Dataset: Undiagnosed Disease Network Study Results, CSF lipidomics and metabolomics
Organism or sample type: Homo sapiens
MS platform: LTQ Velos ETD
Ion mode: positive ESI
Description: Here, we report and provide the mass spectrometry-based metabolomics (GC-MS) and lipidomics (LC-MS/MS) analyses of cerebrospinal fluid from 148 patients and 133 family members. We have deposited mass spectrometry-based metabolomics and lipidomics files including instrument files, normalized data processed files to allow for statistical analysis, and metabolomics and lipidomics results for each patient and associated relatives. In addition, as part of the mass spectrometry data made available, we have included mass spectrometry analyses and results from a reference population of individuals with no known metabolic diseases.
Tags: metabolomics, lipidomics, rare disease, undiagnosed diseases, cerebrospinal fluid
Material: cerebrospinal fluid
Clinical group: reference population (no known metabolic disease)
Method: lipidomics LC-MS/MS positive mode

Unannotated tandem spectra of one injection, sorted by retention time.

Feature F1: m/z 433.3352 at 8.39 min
373.315 23
372.309 6
223.138 61
206.111 98
205.105 100
204.099 6
191.112 8
163.117 63
162.111 19
133.108 6

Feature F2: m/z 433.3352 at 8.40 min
415.357 19
414.346 11
401.298 61
400.346 22
373.317 15
372.350 6
223.140 100
206.120 12
205.116 15
163.129 2

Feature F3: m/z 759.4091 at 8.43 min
701.357 12
693.321 2
401.208 100
371.198 4
345.147 1
301.158 2
297.121 1
245.093 16
241.062 10
189.031 4

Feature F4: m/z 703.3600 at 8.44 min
403.215 46
402.212 100
401.209 67
247.099 7
246.097 27
245.094 46
242.066 15
241.063 28
190.035 7
189.031 22

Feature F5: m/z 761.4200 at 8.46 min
703.369 8
702.359 18
694.322 7
693.317 7
403.214 25
402.212 100
401.208 72
246.098 8
245.094 18
241.063 14

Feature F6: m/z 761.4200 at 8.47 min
703.336 26
702.387 100
701.550 13

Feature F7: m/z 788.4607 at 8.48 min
739.243 2
701.355 6
695.305 2
690.843 2
557.118 2
401.209 100
301.158 3
245.094 23
241.063 11
189.030 6

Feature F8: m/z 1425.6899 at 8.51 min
725.331 61
724.345 100
723.340 65

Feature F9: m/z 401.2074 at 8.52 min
401.203 34
345.152 5
301.161 5
245.088 100
241.113 6
189.047 32
101.068 1

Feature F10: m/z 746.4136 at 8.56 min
701.358 10
402.212 2
401.208 100
371.197 4
345.146 2
315.136 2
301.156 3
245.094 22
241.062 13
189.031 5

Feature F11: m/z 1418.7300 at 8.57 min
1418.728 100
1358.749 53
1357.778 50
1333.505 64
1212.228 53
1129.707 47
1104.638 59
956.516 40
723.337 51
691.353 46

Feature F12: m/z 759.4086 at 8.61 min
701.358 12
459.208 2
419.944 1
415.768 1
401.208 100
371.196 4
301.157 2
245.094 19
241.062 9
189.030 4

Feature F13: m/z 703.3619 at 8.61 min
647.343 4
646.340 7
403.179 33
402.234 100
401.275 73
372.215 3
246.103 2
245.101 4
241.070 3
189.060 3

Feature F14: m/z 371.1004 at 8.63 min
355.070 98
339.039 5
299.061 5
285.010 93
281.051 14
268.979 3
266.999 100
241.062 10
223.063 2
149.045 7

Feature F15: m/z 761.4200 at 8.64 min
703.365 7
702.368 13
694.326 10
693.312 12
403.214 27
402.212 100
401.208 77
246.096 10
245.094 19
241.063 14

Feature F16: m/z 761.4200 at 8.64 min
703.270 54
702.334 100
701.595 17

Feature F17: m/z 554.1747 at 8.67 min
537.186 20
536.113 11
535.039 2
519.189 13
517.318 2
495.084 1
493.791 3
371.045 100
355.058 2
223.159 1

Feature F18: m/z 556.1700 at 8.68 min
539.427 49
538.559 26
537.341 10
521.222 24
501.224 8
373.046 100
372.122 19
370.971 46
317.163 7
313.194 20

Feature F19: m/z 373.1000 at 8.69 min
357.067 100
301.060 7
287.007 96
286.009 16
285.009 23
283.049 13
268.996 94
267.999 14
266.999 27
149.045 7

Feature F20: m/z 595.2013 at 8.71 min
586.514 19
578.774 22
577.583 100
576.706 33
559.219 20
537.301 18
536.431 38
535.245 42
533.176 19
184.114 19

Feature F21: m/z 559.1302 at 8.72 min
542.497 6
541.388 21
503.190 9
502.162 8
499.037 5
433.274 100
321.050 13
314.112 16
313.120 14

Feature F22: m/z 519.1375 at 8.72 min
415.036 20
344.977 18
341.017 12
326.965 21
299.062 38
281.051 100
223.062 7
221.085 11
149.045 41
147.065 30

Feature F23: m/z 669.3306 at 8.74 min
669.332 41
613.269 91
557.207 54
501.144 4
383.199 3
369.183 100
313.120 31
283.110 12
245.094 8
181.026 18

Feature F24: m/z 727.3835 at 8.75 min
710.275 3
691.371 5
671.260 63
670.072 6
669.272 100
615.216 3
513.993 4
495.365 3
439.748 2
427.186 29

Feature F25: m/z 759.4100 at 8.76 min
701.358 36
691.316 3
575.343 2
557.192 3
401.208 100
371.200 5
301.155 3
283.262 2
245.093 11
241.062 5

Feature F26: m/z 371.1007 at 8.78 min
355.070 100
339.040 5
299.062 6
285.009 93
281.051 12
268.978 3
266.999 100
223.062 2
181.026 4
149.045 8

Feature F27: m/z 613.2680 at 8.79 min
613.269 36
557.207 81
501.144 9
369.183 27
313.120 100
283.109 13
245.094 8
227.047 5
189.031 5
181.026 7

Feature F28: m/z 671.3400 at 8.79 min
671.339 51
615.276 94
614.272 94
559.212 44
558.210 58
371.188 42
370.186 100
369.183 70
313.120 28
181.026 26

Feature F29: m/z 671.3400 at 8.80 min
615.161 56
614.329 100
613.581 20
559.181 3
558.216 7
557.272 2
371.183 2
370.175 6
369.191 4

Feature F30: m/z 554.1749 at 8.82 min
545.941 1
537.642 5
536.945 15
534.959 3
533.667 3
519.152 19
490.477 1
445.190 1
371.154 100
223.121 1

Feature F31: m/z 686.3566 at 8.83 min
670.829 7
669.330 100
654.567 4
633.424 4
628.103 3
627.399 10
573.437 3
571.402 4
481.930 4
228.227 4

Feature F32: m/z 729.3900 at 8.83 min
712.522 4
711.549 4
694.524 2
671.313 11
670.324 100
669.335 54
661.484 2
614.304 10
613.366 7
596.248 3

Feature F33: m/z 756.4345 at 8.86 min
739.489 9
738.861 5
738.066 6
724.159 3
713.513 19
670.282 12
669.295 100
613.223 15
459.142 3
428.237 3

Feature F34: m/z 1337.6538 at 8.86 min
669.288 100
613.237 39
557.111 11
369.092 2
313.054 2

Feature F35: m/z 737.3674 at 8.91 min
737.357 26
720.259 6
669.331 62
613.268 100
557.208 44
546.255 5
369.182 51
313.119 18
283.110 5
181.026 4

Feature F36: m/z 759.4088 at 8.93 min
701.358 28
691.313 16
575.350 46
419.237 9
401.209 100
363.172 19
245.094 16
241.063 13
227.068 54
127.015 10

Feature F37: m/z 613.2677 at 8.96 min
613.269 38
557.206 80
501.144 9
369.182 28
313.120 100
283.109 13
245.094 9
227.047 5
189.031 5
181.026 7

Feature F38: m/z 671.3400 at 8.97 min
671.339 54
615.275 100
614.272 56
559.212 46
558.210 37
371.188 45
370.186 80
369.182 50
313.120 19
181.026 20

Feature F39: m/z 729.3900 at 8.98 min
711.466 5
710.401 4
700.692 4
693.276 6
684.351 4
671.324 44
670.303 100
669.418 59
614.365 8
613.199 6

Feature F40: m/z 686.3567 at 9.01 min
669.433 19
627.367 49
503.371 70
453.294 17
373.012 18
329.937 18
250.040 17
195.042 27
177.112 23
133.086 100

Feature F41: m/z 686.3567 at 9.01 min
669.352 100
667.935 2
651.365 1
629.301 1
628.308 1
627.339 7
625.393 1
459.260 2

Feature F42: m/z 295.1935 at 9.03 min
277.225 100
267.187 10
263.305 85
259.297 12
252.319 29
235.193 18
221.174 9
199.111 8
181.067 8
165.143 9

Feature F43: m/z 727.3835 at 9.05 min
718.074 3
713.522 4
709.557 6
698.414 3
691.471 3
678.469 3
669.360 100
668.429 17
667.387 11
573.434 4

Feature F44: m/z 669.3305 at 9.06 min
669.330 41
613.268 100
557.206 69
369.182 97
363.172 5
313.120 30
283.109 11
245.094 8
195.042 41
181.026 18

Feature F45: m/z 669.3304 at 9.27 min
669.329 13
613.269 48
557.207 50
385.214 16
369.215 22
363.172 15
245.094 8
229.099 7
195.042 100
165.031 7

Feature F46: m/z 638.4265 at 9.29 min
582.286 100
582.201 7
581.283 12
526.224 24
525.223 6
354.191 65
353.188 55
298.128 6
297.125 9
165.031 14

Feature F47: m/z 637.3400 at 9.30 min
637.342 100
581.284 58
581.204 6
525.224 9
525.159 3
393.086 1
353.188 45
297.125 4
241.062 2
165.031 4

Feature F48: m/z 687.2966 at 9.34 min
687.297 22
631.235 100
575.172 81
519.110 16
387.149 70
331.086 27
275.023 2
245.094 2
239.047 3
198.992 21

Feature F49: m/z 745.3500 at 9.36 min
728.591 48
727.535 83
726.434 19
709.105 29
702.535 100
701.594 40
687.306 22
685.631 23
659.690 23
628.555 23

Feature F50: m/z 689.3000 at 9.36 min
689.297 23
633.234 100
632.238 24
577.171 76
576.176 20
521.107 14
389.146 60
388.152 16
333.083 21
200.989 16

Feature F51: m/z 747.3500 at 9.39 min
730.388 100
729.686 37
711.400 12
703.586 13
702.324 8
689.452 8
688.386 26
687.313 45
618.481 10
469.367 14

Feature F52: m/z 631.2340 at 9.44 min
631.235 26
575.172 100
519.110 25
387.149 25
331.086 92
275.024 4
245.094 2
239.047 5
198.992 12
189.031 2

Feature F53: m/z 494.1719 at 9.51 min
477.312 100
476.455 19
475.346 5
457.888 3
445.125 5
439.084 15
435.305 4
434.394 4
285.307 5
283.255 9

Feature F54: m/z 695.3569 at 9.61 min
677.391 23
659.252 10
637.102 34
635.246 13
621.437 9
610.323 8
578.964 9
457.198 12
185.063 12
184.021 100

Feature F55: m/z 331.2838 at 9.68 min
314.306 3
313.251 100
271.113 2
253.070 1
187.125 1
185.982 2

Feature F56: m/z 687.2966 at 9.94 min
687.298 23
632.241 7
631.235 100
576.176 5
575.173 78
519.110 15
388.152 3
387.149 68
331.086 25
198.992 21

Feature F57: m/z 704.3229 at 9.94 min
687.300 29
648.249 14
631.234 73
620.219 12
575.173 26
387.149 26
184.074 19
177.112 27
133.086 100
117.091 14

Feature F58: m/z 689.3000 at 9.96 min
689.297 23
633.234 100
632.238 23
577.171 75
576.176 19
521.108 14
389.146 58
388.152 14
333.083 20
200.989 16

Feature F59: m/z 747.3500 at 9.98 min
730.712 1
729.607 2
711.374 2
690.232 1
689.339 100
688.323 45
687.285 16

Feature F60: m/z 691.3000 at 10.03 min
691.305 28
635.239 84
634.236 100
579.176 55
578.173 80
577.171 21
391.152 22
390.149 59
389.146 44
200.989 29

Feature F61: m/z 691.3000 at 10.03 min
635.125 48
634.312 100
633.599 24
579.162 2
578.161 6
577.143 2
390.151 2
389.154 2

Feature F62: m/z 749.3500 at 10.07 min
740.506 3
731.583 1
691.383 31
690.313 100
689.358 51
688.341 3
687.400 2
560.413 3

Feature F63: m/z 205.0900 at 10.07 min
167.213 5
163.094 100
158.979 7
120.988 5

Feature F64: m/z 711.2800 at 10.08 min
711.697 1
711.640 1
711.581 1
711.528 1
711.277 100
710.529 1
710.283 92
710.035 1
709.980 1
709.922 1

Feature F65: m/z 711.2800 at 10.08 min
711.293 85
710.372 100

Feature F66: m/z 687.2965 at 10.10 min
687.297 22
631.235 100
575.172 78
519.110 15
387.149 67
331.086 24
275.024 2
239.047 2
198.992 19
147.117 2

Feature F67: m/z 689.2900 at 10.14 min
689.297 23
633.233 100
632.238 20
577.171 76
576.175 18
521.107 13
389.146 55
388.152 15
333.083 21
200.989 17

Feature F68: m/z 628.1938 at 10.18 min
611.125 18
610.192 7
593.260 34
445.130 29
389.369 5
371.061 100
355.172 11
241.228 5
222.995 35
207.057 5

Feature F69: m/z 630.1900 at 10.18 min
612.840 38
595.117 86
525.671 18
447.201 72
446.139 22
373.151 76
372.192 39
371.098 100
357.129 24
223.127 46

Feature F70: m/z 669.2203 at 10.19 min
613.269 82
557.206 44
501.143 6
369.183 100
313.118 24
283.110 8
245.095 8
241.775 6
181.027 16
121.970 6

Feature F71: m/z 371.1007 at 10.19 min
355.070 100
339.039 5
310.309 2
299.062 6
285.010 98
281.051 14
268.978 4
266.999 100
223.063 1
149.045 8

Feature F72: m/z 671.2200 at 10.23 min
654.487 34
653.321 36
615.465 100
614.223 58
612.924 42
611.237 27
596.525 30
449.157 39
375.021 34
301.088 24

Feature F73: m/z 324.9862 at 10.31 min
307.246 42
306.238 20
299.897 8
288.961 17
269.119 12
267.285 8
266.319 20
265.167 13
115.053 8
114.128 100

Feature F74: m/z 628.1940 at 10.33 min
611.220 13
610.250 8
593.160 45
592.350 11
445.087 33
371.654 7
371.048 100
355.145 16
223.160 42
207.027 12

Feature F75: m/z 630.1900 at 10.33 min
595.206 79
594.515 31
592.180 16
447.129 37
373.120 100
372.108 34
371.142 24
224.102 36
223.053 18
167.055 13

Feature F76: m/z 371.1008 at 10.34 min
355.070 97
339.038 5
299.062 6
285.010 89
281.051 15
268.979 5
266.999 100
223.063 2
167.056 1
149.045 7

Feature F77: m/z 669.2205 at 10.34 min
651.305 4
614.135 2
613.292 100
609.445 2
585.274 3
584.081 2
557.286 2
397.462 2
369.360 7
216.177 2

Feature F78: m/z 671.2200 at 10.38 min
654.370 33
653.448 96
615.376 83
614.378 100
613.185 26
611.218 39
566.731 50
493.409 46
489.218 44
425.324 30

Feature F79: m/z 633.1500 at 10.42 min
616.471 18
615.471 28
614.694 13
596.984 14
577.260 100
575.153 44
573.403 20
568.749 11
548.326 13
460.428 12

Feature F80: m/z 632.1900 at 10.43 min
615.503 38
614.379 50
587.488 100
585.854 35
576.238 69
575.189 48
574.416 62
572.384 69
557.646 49
546.943 48

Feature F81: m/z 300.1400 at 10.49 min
283.302 100
282.115 29
272.264 3
264.174 4
259.054 3
256.092 5
247.262 5
245.085 7
241.024 6
240.174 14

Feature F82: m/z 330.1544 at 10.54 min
313.340 40
312.293 100
311.247 18
272.248 22
271.202 22
270.247 49
238.258 20
207.114 22
186.126 89
145.062 19

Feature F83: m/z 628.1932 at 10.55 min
610.417 72
571.028 40
545.307 42
533.880 38
515.579 74
184.073 100
177.112 42
140.964 42
133.086 100
104.107 50

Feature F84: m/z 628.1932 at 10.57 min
611.508 100
610.475 54
570.263 24
568.315 22
567.693 10
543.057 34
496.342 9
439.340 10
415.311 28
383.322 9

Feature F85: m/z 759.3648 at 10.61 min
741.383 3
727.334 12
726.323 15
703.350 6
702.329 6
701.331 100
699.398 4
683.503 6
665.648 3
458.286 2

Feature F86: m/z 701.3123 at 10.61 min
701.313 32
645.251 100
617.220 54
589.188 55
561.156 84
505.095 16
401.209 20
387.149 76
331.086 24
198.992 20

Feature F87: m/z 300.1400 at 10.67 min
283.828 5
283.172 100
282.290 55
254.142 5
245.113 6
242.023 10
241.038 7
190.237 6
186.014 7
123.165 8

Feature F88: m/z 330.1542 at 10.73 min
313.324 3
312.315 17
311.348 4
298.321 100
297.372 6
268.285 3
186.063 6
145.172 2
120.123 6
88.119 52

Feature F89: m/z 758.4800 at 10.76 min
726.342 100
725.341 22
670.276 18
505.232 33
458.218 24
457.218 21
407.254 16
374.205 16
358.167 16
184.073 24

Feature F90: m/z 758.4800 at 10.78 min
741.636 37
740.721 21
727.477 30
726.467 100
725.386 28
702.316 39
701.299 59
700.270 39
505.306 52
374.280 23

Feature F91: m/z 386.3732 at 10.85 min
382.386 24
369.293 99
368.389 100
358.363 23
351.254 43
350.222 83
346.031 16
340.213 17
326.400 31
325.400 28

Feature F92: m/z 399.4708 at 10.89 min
339.289 4
299.160 2
296.294 6
240.980 2
214.060 3
213.055 24
199.844 2
199.073 16
125.000 3
115.072 100

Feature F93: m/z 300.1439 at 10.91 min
283.282 100
282.225 100
240.060 32
239.304 7
236.173 6
231.001 7
191.088 7
175.065 6
106.057 17
97.102 6

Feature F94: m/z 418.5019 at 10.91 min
377.459 27
376.456 100
357.440 6
291.210 1
166.217 1
126.064 1
98.975 6

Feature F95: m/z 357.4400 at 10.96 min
357.439 100
357.349 1
357.308 1
357.147 5
356.433 13
356.351 1

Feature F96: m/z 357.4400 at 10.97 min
339.271 70
325.329 9
320.879 14
314.811 8
311.272 100
310.324 71
283.223 12
269.211 13
265.219 36
255.180 13

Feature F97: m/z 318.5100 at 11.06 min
301.136 6
236.288 4
206.237 5
182.192 4
154.169 4
123.150 4
112.148 15
111.107 69
95.117 100
79.090 8

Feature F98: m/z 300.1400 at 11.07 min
283.134 100
282.191 18
261.179 9
245.213 14
243.298 6
240.974 7
237.138 6
232.209 10
106.146 16
70.928 10

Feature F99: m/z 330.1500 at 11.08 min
313.328 2
312.331 6
257.317 12
256.214 100
255.238 28
186.101 4
101.095 19
100.098 43

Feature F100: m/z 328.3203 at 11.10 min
311.353 9
310.327 1
255.242 100
100.092 38

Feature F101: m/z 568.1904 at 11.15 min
415.037 19
355.070 100
341.020 10
299.062 29
285.010 12
281.051 64
266.999 12
237.079 84
223.064 32
149.045 16

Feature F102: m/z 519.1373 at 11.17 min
415.037 16
344.977 16
341.016 15
326.965 20
299.062 39
281.051 100
221.085 13
179.107 8
149.045 36
147.066 30

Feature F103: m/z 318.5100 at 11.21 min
233.296 18
228.208 24
207.140 99
198.231 21
190.181 20
154.191 16
128.093 22
127.105 100
126.116 23
108.097 42

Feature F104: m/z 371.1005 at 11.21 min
355.070 100
339.039 4
310.308 1
299.061 6
285.010 86
281.051 14
268.979 3
268.263 2
266.999 99
149.045 7

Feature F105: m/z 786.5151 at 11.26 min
769.527 9
768.638 14
728.298 24
726.353 7
701.209 12
700.019 4
568.462 11
533.203 100
435.321 10
374.179 26

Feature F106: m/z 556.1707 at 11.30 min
355.070 74
299.060 36
297.082 12
285.009 14
281.051 98
266.999 15
225.044 27
223.064 100
207.032 20
133.086 5

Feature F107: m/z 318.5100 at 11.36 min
300.163 66
260.075 45
252.307 54
238.170 100
233.022 42
192.205 82
124.032 48
122.166 49
92.082 54
79.069 58

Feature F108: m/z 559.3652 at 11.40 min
542.512 36
541.395 100
523.339 26
503.257 46
499.089 48
374.129 57
373.134 32
372.170 35
225.047 39
224.041 29

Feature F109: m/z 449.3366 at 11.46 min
440.808 18
431.327 100
413.347 21
393.155 17
391.102 35
390.322 16
389.270 50
364.766 14
291.344 35
141.168 32

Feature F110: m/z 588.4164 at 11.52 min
571.356 91
570.654 100
569.638 49
553.288 44
552.240 49
531.324 38
530.568 89
528.214 75
503.436 27
502.747 60

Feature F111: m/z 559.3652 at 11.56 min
515.514 2
503.214 100
462.214 2
447.355 2
447.156 6
282.725 2
241.810 2
186.242 2
133.086 3
118.929 2

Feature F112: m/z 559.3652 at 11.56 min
542.280 15
541.377 19
540.235 3
523.229 5
504.121 9
503.142 100
500.990 5
500.184 5
499.136 8
447.071 4

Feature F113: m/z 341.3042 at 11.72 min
285.243 100
267.228 48
137.080 16
123.079 24
111.086 22
109.097 30
97.081 36
95.090 37
83.080 15
81.091 25

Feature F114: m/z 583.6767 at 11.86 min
566.439 40
565.427 57
548.078 36
547.266 38
538.742 37
525.736 100
524.964 79
523.339 57
499.043 33
219.224 32

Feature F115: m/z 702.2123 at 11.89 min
402.211 13
401.209 16
359.029 22
355.070 100
341.017 40
299.061 12
285.010 18
281.051 36
266.999 15
223.063 28

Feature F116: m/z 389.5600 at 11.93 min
106.102 3
89.107 100

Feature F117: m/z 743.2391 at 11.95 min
725.262 100
710.372 81
706.836 97
686.031 46
685.341 93
683.251 95
675.515 88
521.105 53
373.056 55
184.069 41

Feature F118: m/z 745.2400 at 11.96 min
735.538 26
728.523 19
727.604 100
710.422 27
706.884 27
699.374 18
687.471 18
679.279 17
450.023 16
376.199 21
